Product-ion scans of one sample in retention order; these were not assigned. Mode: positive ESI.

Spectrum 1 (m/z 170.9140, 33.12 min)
strong (>30%): 120.0236 170.9142
medium (5-30%): 54.9577 57.0738 60.0233 67.0412 96.8898 117.8585 136.0057 145.0666 153.0906 155.0779

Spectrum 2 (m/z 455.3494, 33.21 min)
strong (>30%): 436.3363
medium (5-30%): 209.1650 210.1682 226.1914 227.1948 336.2283 337.2316 418.3259 437.3391
weak (<5%): 210.1489 211.1522 211.1717 228.1594 327.2837 338.2342 344.3105 419.3293 435.3323

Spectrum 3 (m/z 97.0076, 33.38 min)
strong (>30%): 78.9970
medium (5-30%): 72.9345 86.9124 86.9149 97.0076
weak (<5%): 70.9124 75.9234

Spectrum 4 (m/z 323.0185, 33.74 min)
strong (>30%): 304.0240
medium (5-30%): 251.0340 295.0238 305.0275 323.0187
weak (<5%): 175.0022 223.0389

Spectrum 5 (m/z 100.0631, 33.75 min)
strong (>30%): 72.0682
medium (5-30%): 63.9326
weak (<5%): 65.8958 65.9494

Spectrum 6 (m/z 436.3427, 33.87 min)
strong (>30%): 226.1915 336.2281 337.2317 417.3225
medium (5-30%): 209.1650 210.1490 210.1683 227.1948 326.2803 335.2443 418.3259
weak (<5%): 166.1590 182.1541 211.1522 228.1595 308.2693 309.2535 325.2961

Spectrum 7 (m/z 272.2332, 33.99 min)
strong (>30%): 255.1703
medium (5-30%): 120.0237 128.1436 153.0788 165.1022 190.9398 226.9276 231.9970
weak (<5%): 84.0323 122.8342 201.1027 202.9574 227.0819 240.1235 244.2031 245.2011 246.0128 253.8986

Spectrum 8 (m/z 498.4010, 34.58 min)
strong (>30%): 452.3316 453.3436
medium (5-30%): 337.2129 411.3698 435.3290 470.3708 480.2894 480.3295 481.1033 481.3347 481.3745
weak (<5%): 203.2125 289.3227 322.2122 369.8592 386.2768 418.0790 480.9898

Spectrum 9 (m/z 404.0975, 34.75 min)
strong (>30%): 120.0236 386.0858 386.2365
medium (5-30%): 169.0009 181.1405 201.2329 245.1862 246.1896 279.1562 299.9771 304.0139 350.3311 359.0597 373.4386 385.2326 386.2799
weak (<5%): 103.8887 261.8928

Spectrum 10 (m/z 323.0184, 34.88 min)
strong (>30%): 304.0240
medium (5-30%): 251.0340 295.0238 305.0275 323.0187
weak (<5%): 175.0022 223.0390

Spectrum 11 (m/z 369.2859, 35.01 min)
strong (>30%): 209.1650 253.1547 351.0692
medium (5-30%): 225.1598 227.1755 337.2122 350.0661 351.2754
weak (<5%): 120.0237 210.1489 226.1916 252.1709 323.0378 325.2960 352.2596

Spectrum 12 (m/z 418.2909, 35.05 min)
strong (>30%): 336.2478 401.0768
medium (5-30%): 120.0237 192.1385 193.1424 209.1646 210.1487 210.1685 309.2528 310.2575 335.2443 368.0745 375.0199 399.3114 400.3143 402.0609
weak (<5%): 117.9947 409.6699

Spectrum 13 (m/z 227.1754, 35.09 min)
strong (>30%): 210.1683
medium (5-30%): 120.0237 210.1490
weak (<5%): 100.1120 101.1153 116.9667 123.8414 136.0060 172.1124 173.1196 186.1149 186.1276

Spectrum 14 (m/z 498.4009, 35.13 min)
strong (>30%): 481.1045 481.3036 482.1081
medium (5-30%): 159.0925 210.1496 241.1558 258.1824 337.2128 354.2399 355.2238 371.3398 422.2671 440.2781 454.3497 463.2927 480.9864 481.3606 481.3791

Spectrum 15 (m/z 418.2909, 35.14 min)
strong (>30%): 401.0769
medium (5-30%): 120.0236 337.2490 375.0204 402.0615
weak (<5%): 117.9951 154.8255 160.8217 187.1591 246.7658 279.0528 304.9961 348.1358 367.0750 401.0371 401.0445 402.0225 402.1461

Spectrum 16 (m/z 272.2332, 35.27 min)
strong (>30%): 255.1704
medium (5-30%): 120.0237 128.1433 153.0789 190.9402 226.9279 231.9962
weak (<5%): 71.9972 94.8770 171.9869 202.9585 215.7843 227.1761 239.9978 240.1237 244.2025 253.8968 254.1859

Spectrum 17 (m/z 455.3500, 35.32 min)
strong (>30%): 436.3362 455.3495
medium (5-30%): 209.1650 210.1682 226.1914 227.1949 336.2282 337.2316 418.3260 437.3391
weak (<5%): 210.1489 211.1522 228.1593 229.1629 326.2802 327.2838 338.2337 344.3103

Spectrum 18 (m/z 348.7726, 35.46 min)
strong (>30%): 340.2593 340.7609
medium (5-30%): 276.7277 277.2295 285.2410 303.0400 321.0507
weak (<5%): 210.1490 227.1755 228.1594 285.7426 331.0714 331.2541 331.7558 337.2124 339.7679 343.3065

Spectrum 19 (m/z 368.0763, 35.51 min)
strong (>30%): 350.0660 351.0694
medium (5-30%): 209.1649 253.1548
weak (<5%): 225.1599 227.1755 322.0349 351.2751

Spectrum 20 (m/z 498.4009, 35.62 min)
strong (>30%): 481.3389
medium (5-30%): 244.2022 255.1705 337.2123 354.2390 371.3019 453.3439 470.3705 480.3547
weak (<5%): 209.1651 210.1491 227.1756 336.2280 353.2913 354.2755 463.3284

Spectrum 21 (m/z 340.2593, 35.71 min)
strong (>30%): 210.1490 276.7277 331.2541
medium (5-30%): 209.1649 227.1755 228.1594 275.7202 276.2219 277.2295 330.2463 330.7483
weak (<5%): 182.1541 211.1521 267.7227 322.0347 322.2491 326.2802 331.7556

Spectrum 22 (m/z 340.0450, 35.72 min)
strong (>30%): 210.1490 276.7277 331.2541
medium (5-30%): 227.1755 228.1594 275.7202 276.2218 330.2465 330.7485
weak (<5%): 182.1539 209.1650 266.7146 267.7227 277.2296 322.0348 322.2489 324.2646 326.2806

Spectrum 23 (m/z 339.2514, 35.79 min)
strong (>30%): 275.7201 330.2464
medium (5-30%): 210.1490 226.1677 227.1755 266.7149 276.2216
weak (<5%): 209.1650 211.1523 225.1597 226.1439 228.1594 267.2068 321.2410 323.2805 324.2646 330.7343 330.7508

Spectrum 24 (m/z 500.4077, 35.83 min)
strong (>30%): 483.3463
medium (5-30%): 338.2171 339.2196 355.2431 356.2460 373.3092 472.3782 482.2862 482.3638
weak (<5%): 244.2029 245.2067 256.1750 337.2137 354.2404 371.3023 372.3065 465.3359 482.3353

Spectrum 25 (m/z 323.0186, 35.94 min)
strong (>30%): 304.0240
medium (5-30%): 251.0339 295.0238 305.0275 323.0186
weak (<5%): 175.0023

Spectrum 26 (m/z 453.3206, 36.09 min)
strong (>30%): 435.3336
medium (5-30%): 209.1652 210.1492 226.1917 336.2285 436.3371
weak (<5%): 182.1542 228.1597 326.2807 335.2448 343.3072 417.3233

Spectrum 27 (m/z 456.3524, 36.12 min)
strong (>30%): 437.3393
medium (5-30%): 209.1650 210.1683 211.1522 211.1716 227.1949 337.2318 338.2345 419.3292 438.3421
weak (<5%): 210.1489 212.1555 226.1914 228.1983 328.2868 336.2283 339.2365 435.3334

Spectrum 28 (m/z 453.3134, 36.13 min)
strong (>30%): 435.3336
medium (5-30%): 209.1652 210.1492 226.1917 336.2286 436.3374
weak (<5%): 228.1598 326.2808 335.2448 343.3073 417.3234

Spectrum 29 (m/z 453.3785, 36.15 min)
strong (>30%): 435.3329
medium (5-30%): 209.1649 226.1914 336.2280
weak (<5%): 210.1489 228.1594 326.2802 335.2443 343.3068 417.3227 436.3368

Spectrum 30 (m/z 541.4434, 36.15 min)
strong (>30%): 201.1020 486.3358 523.3316
medium (5-30%): 383.2364 448.2985 450.3152 453.3442 455.3183 457.3337 466.3105 467.3181 468.3253 484.3220 485.3299 496.3214 497.3525 523.1129 523.2399

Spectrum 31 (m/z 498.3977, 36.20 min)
strong (>30%): 454.3463 481.3012
medium (5-30%): 169.0145 336.2111 337.2112 382.2321 385.3151 445.2783 453.3422 455.3227 463.2905 482.3415
weak (<5%): 191.0366 218.0807 354.2404 394.3150 437.3125 492.8121

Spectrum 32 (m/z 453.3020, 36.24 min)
strong (>30%): 435.3356
medium (5-30%): 209.1662 210.1502 226.1927 336.2301 436.3393
weak (<5%): 228.1608 326.2823 335.2463 343.3089 417.3253

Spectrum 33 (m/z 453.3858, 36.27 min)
strong (>30%): 435.3355
medium (5-30%): 209.1662 226.1928 336.2301
weak (<5%): 210.1502 326.2821 335.2462 343.3088 417.3252

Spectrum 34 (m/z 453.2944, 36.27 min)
strong (>30%): 435.3355
medium (5-30%): 209.1662 226.1928 336.2301
weak (<5%): 210.1502 326.2822 335.2463 343.3089 417.3250

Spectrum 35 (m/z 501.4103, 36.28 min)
strong (>30%): 382.2358 483.3204
medium (5-30%): 210.1498 272.1980 337.2138 353.2086 354.2406 412.3192 426.3230 439.3304 447.2987 454.3168 457.3408 465.3095 473.3353 484.2521
weak (<5%): 227.1766 456.3152

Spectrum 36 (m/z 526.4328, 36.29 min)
strong (>30%): 453.3462 506.2574
medium (5-30%): 356.2459 441.3410 442.3444 450.3184 451.3260 452.3302 466.3418 469.3349 470.3379 481.3093 484.3520 488.2461 508.3521
weak (<5%): 336.2158 448.3302 449.3157

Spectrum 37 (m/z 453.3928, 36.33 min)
strong (>30%): 435.3354
medium (5-30%): 209.1661 226.1927 336.2300
weak (<5%): 210.1501 326.2822 335.2461 343.3087 417.3250

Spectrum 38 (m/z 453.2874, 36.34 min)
strong (>30%): 435.3336
medium (5-30%): 209.1653 226.1918 336.2287
weak (<5%): 210.1492 326.2807 343.3073 417.3232

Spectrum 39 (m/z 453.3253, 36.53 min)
strong (>30%): 435.3354
medium (5-30%): 209.1661 226.1927 336.2300
weak (<5%): 210.1501 326.2821 335.2462 343.3087 417.3250

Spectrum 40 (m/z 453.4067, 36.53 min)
strong (>30%): 435.3355
medium (5-30%): 209.1661 226.1927 336.2301
weak (<5%): 210.1502 326.2822 343.3087 417.3250

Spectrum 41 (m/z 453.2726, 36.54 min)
strong (>30%): 435.3354
medium (5-30%): 209.1661 226.1927 336.2300
weak (<5%): 210.1501 326.2821 335.2461 343.3087 417.3250

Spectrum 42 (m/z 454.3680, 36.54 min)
strong (>30%): 435.3361
medium (5-30%): 209.1664 210.1503 226.1929 336.2304 417.3257 436.3394
weak (<5%): 182.1552 228.1610 326.2825 335.2467 337.2336 343.3093

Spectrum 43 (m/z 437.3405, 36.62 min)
strong (>30%): 166.1591 209.1649 210.1682 326.2995 327.2838 337.2316 418.3258 437.3394
medium (5-30%): 167.1624 210.1489 211.1522 226.1914 227.1949 294.2258 326.2811 336.2281 338.2342 419.3288

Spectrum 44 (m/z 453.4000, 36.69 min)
strong (>30%): 435.3333
medium (5-30%): 209.1651 226.1916 336.2285
weak (<5%): 210.1491 326.2806 335.2445 343.3071 417.3231

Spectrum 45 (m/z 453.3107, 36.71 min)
strong (>30%): 435.3355
medium (5-30%): 209.1661 226.1927 336.2301
weak (<5%): 210.1502 228.1608 326.2822 335.2463 343.3088 417.3252 436.3394

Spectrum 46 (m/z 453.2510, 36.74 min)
strong (>30%): 435.3340
medium (5-30%): 209.1654 210.1494 226.1919 336.2288 436.3377
weak (<5%): 228.1599 326.2810 335.2451 343.3075 417.3237

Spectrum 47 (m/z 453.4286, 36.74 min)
strong (>30%): 435.3337
medium (5-30%): 209.1653 226.1918 336.2287
weak (<5%): 210.1493 326.2808 335.2449 343.3073 417.3235

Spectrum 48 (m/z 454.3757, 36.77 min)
strong (>30%): 435.3359
medium (5-30%): 209.1663 210.1503 226.1928 336.2303 417.3254 436.3392
weak (<5%): 182.1552 228.1609 326.2824 335.2465 337.2336 343.3090

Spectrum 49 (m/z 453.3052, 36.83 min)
strong (>30%): 435.3355
medium (5-30%): 209.1661 226.1927 336.2301
weak (<5%): 210.1501 228.1607 326.2822 335.2462 343.3088 417.3251

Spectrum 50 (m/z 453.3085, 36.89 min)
strong (>30%): 435.3356
medium (5-30%): 209.1662 210.1502 226.1928 336.2301 436.3392
weak (<5%): 228.1607 326.2823 335.2464 343.3088 417.3252

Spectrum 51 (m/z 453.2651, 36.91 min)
strong (>30%): 435.3336
medium (5-30%): 209.1652 226.1918 336.2286
weak (<5%): 210.1492 326.2807 335.2448 343.3073 417.3232

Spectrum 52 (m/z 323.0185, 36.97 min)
strong (>30%): 251.0340 295.0237 304.0241 323.0187
medium (5-30%): 223.0391 305.0276
weak (<5%): 120.0237 175.0023 239.0338 267.0289 306.0755

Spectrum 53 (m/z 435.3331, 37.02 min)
strong (>30%): 209.1667 226.1932 336.2308 417.3260 435.3366
medium (5-30%): 182.1555 210.1506 227.1966 228.1611 309.2562 335.2472 337.2341 418.3292
weak (<5%): 210.1698 211.1538 308.2722 318.2203 326.2831

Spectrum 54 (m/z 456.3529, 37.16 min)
strong (>30%): 437.3390
medium (5-30%): 209.1650 210.1682 211.1521 211.1715 226.1914 227.1948 337.2317 338.2343 419.3289 438.3420 456.3521
weak (<5%): 210.1489 212.1552 228.1982 328.2868 336.2281 435.3333

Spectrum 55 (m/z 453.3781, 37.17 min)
strong (>30%): 435.3329
medium (5-30%): 209.1649 226.1914 336.2281
weak (<5%): 210.1489 326.2803 335.2442 343.3067 417.3225

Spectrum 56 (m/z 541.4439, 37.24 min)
strong (>30%): 201.1022 523.1125
medium (5-30%): 524.3436
weak (<5%): 202.1058 244.2013 297.9445 323.0161 337.2123 354.2378 414.3105 425.0082 430.1119 432.0899 455.3197 486.3354 506.1084 523.3308 524.1456

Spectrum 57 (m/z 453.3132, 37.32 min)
strong (>30%): 435.3354
medium (5-30%): 209.1661 226.1927 336.2300
weak (<5%): 210.1501 326.2821 335.2462 343.3086 417.3249

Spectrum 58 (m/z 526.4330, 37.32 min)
strong (>30%): 411.3712 451.3300 453.3465 481.1069 506.2572
medium (5-30%): 159.0925 356.2438 368.0804 412.3750 442.3451 452.3301 466.3389 469.3407 470.3401 481.3043 488.2451 508.1114 508.3509

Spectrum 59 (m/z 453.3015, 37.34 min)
strong (>30%): 435.3354
medium (5-30%): 209.1661 226.1927 336.2300
weak (<5%): 210.1501 228.1607 326.2821 335.2462 343.3087 417.3250

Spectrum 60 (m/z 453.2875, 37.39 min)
strong (>30%): 435.3336
medium (5-30%): 209.1652 226.1917 336.2286
weak (<5%): 210.1492 228.1598 326.2807 335.2448 343.3073 417.3233 436.3375

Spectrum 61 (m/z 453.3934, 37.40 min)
strong (>30%): 435.3337
medium (5-30%): 209.1653 226.1918 336.2287
weak (<5%): 210.1493 326.2809 335.2448 343.3074 417.3235

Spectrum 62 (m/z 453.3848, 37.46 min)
strong (>30%): 435.3335
medium (5-30%): 209.1652 336.2285
weak (<5%): 210.1492 226.1917 326.2807 343.3072 417.3231

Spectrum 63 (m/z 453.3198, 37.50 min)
strong (>30%): 435.3324
medium (5-30%): 209.1647 226.1911 336.2277
weak (<5%): 210.1487 228.1592 326.2800 335.2438 343.3064 417.3222

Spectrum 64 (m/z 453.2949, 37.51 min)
strong (>30%): 435.3326
medium (5-30%): 209.1647 210.1488 226.1912 336.2278 436.3363
weak (<5%): 228.1592 326.2800 335.2440 343.3065 417.3224

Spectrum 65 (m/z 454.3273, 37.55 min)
strong (>30%): 435.3336
medium (5-30%): 209.1652 210.1492 226.1917 336.2285 436.3371
weak (<5%): 210.1685 228.1597 326.2807 335.2444 337.2319 343.3073 417.3230

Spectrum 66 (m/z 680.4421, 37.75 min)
strong (>30%): 635.3860 636.3896
medium (5-30%): 309.1914 353.2176 435.3339 547.3333 591.3596 661.5021 662.5055
weak (<5%): 265.1650 336.2286 397.2440 415.2545 436.3374 441.2703 452.3604 503.3073 663.5093

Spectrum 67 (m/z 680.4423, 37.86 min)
strong (>30%): 635.3860 636.3892 662.5052
medium (5-30%): 309.1912 435.3336 436.3371 591.3596 592.3626 663.5082
weak (<5%): 265.1649 336.2286 337.2319 353.2173 397.2436 441.2695 453.3640 547.3329 548.3366

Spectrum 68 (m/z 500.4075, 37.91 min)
strong (>30%): 372.2657 482.1087 482.3023 482.3284
medium (5-30%): 159.0922 338.2186 355.2407 373.2674 377.1136 383.2393 437.2030 453.3376 455.2159 456.3295 464.2972 481.7367 483.1086 483.3461

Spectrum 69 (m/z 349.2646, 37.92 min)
strong (>30%): 276.7278 340.2593 340.7610
medium (5-30%): 210.1489 227.1755 228.1594 277.2294 285.2410 321.0507 322.0347 331.2543 337.2124 343.3065
weak (<5%): 245.1860 303.0401 331.0716 331.7560 341.2623

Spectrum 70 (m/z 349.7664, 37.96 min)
strong (>30%): 276.7277 340.2592 340.7609
medium (5-30%): 209.1649 210.1489 227.1754 228.1594 277.2293 285.2409 331.2542 331.7559 337.2123 341.2623 343.3064 349.7659
weak (<5%): 245.1859 277.7307 321.0506

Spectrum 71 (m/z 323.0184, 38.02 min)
strong (>30%): 251.0340 295.0238 304.0241 323.0187
medium (5-30%): 223.0389 305.0276
weak (<5%): 120.0236 175.0023 239.0341 267.0289 306.0761

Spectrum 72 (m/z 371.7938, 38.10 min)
strong (>30%): 354.2389 355.2376 361.2439 361.7454
medium (5-30%): 120.0236 228.1747 244.2021 245.2015 283.1444 311.1391 337.2124 339.2185 344.7039 353.0736 353.2081 354.9139 355.0693 356.0705

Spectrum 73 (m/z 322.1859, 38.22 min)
strong (>30%): 251.0340 295.0238 304.0241
medium (5-30%): 303.0400
weak (<5%): 120.0237 175.0022 223.0390 267.0292 305.0275

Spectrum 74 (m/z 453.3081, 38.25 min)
strong (>30%): 435.3336
medium (5-30%): 209.1652 210.1492 226.1917 336.2286
weak (<5%): 228.1598 326.2808 335.2448 343.3073 417.3233 436.3374

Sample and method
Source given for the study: environmental samples
Instrument: LTQ Orbitrap Velos Pro
Preparation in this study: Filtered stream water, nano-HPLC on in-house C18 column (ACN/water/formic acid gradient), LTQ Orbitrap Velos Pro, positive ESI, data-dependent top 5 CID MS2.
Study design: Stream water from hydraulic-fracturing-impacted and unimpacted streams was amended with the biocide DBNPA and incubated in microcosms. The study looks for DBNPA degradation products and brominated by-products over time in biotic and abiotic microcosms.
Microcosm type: biotic
Health: hydraulic fracturing unimpacted
Material: stream water
Treatment: DBNPA biocide
Time: day 7
Setting: East Elk stream
Title: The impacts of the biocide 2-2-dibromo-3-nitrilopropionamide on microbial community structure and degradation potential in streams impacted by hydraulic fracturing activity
